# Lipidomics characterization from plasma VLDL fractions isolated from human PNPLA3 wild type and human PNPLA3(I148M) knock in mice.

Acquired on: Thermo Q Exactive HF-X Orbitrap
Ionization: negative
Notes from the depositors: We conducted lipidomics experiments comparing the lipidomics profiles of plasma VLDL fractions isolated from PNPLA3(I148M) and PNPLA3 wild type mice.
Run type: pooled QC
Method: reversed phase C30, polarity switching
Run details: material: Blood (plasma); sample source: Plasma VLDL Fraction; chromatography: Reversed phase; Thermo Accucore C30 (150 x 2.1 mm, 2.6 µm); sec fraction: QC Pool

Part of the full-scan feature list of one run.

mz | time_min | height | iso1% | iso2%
570.5001 | 22.27 | 2.1e4 | - | -
332.9221 | 22.28 | 2.1e4 | - | -
825.7753 | 22.30 | 5.1e4 | - | -
798.7466 | 22.30 | 4.1e4 | - | -
214.5317 | 22.30 | 3.8e4 | - | -
269.1509 | 22.30 | 2.1e4 | - | -
302.5959 | 22.30 | 2.0e4 | - | -
228.9939 | 22.31 | 2.8e4 | - | -
844.7339 | 22.31 | 2.1e4 | - | -
249.9701 | 22.32 | 5.6e4 | - | -
760.5856 | 22.32 | 2.3e4 | - | -
451.4160 | 22.32 | 2.1e4 | - | -
711.6335 | 22.33 | 2.4e4 | - | -
873.9016 | 22.33 | 2.3e4 | - | -
757.6461 | 22.33 | 2.3e4 | - | -
448.9964 | 22.34 | 2.5e4 | - | -
780.7357 | 22.34 | 2.2e4 | - | -
240.8708 | 22.34 | 2.0e4 | - | -
762.7798 | 22.34 | 3.9e4 | - | -
232.9317 | 22.34 | 3.7e4 | - | -
775.7917 | 22.35 | 4.7e4 | - | -
271.0132 | 22.35 | 2.2e4 | - | -
344.9792 | 22.36 | 3.9e4 | - | -
727.6469 | 22.37 | 3.4e4 | - | -
701.6159 | 22.37 | 2.7e4 | - | -
479.4471 | 22.37 | 2.3e4 | - | -
821.7969 | 22.37 | 2.1e4 | - | -
248.9044 | 22.37 | 2.5e4 | - | -
485.9579 | 22.37 | 2.0e4 | - | -
879.8753 | 22.38 | 3.3e4 | - | -
601.4875 | 22.38 | 2.5e4 | - | -
521.9157 | 22.38 | 2.3e4 | - | -
676.5454 | 22.38 | 2.2e4 | - | -
427.3794 | 22.39 | 2.5e4 | - | -
302.6000 | 22.41 | 2.5e4 | - | -
257.0519 | 22.41 | 2.2e4 | - | -
514.4558 | 22.41 | 2.1e4 | - | -
657.4754 | 22.41 | 2.1e4 | - | -
323.9407 | 22.42 | 2.1e4 | - | -
206.9421 | 22.43 | 2.4e4 | - | -
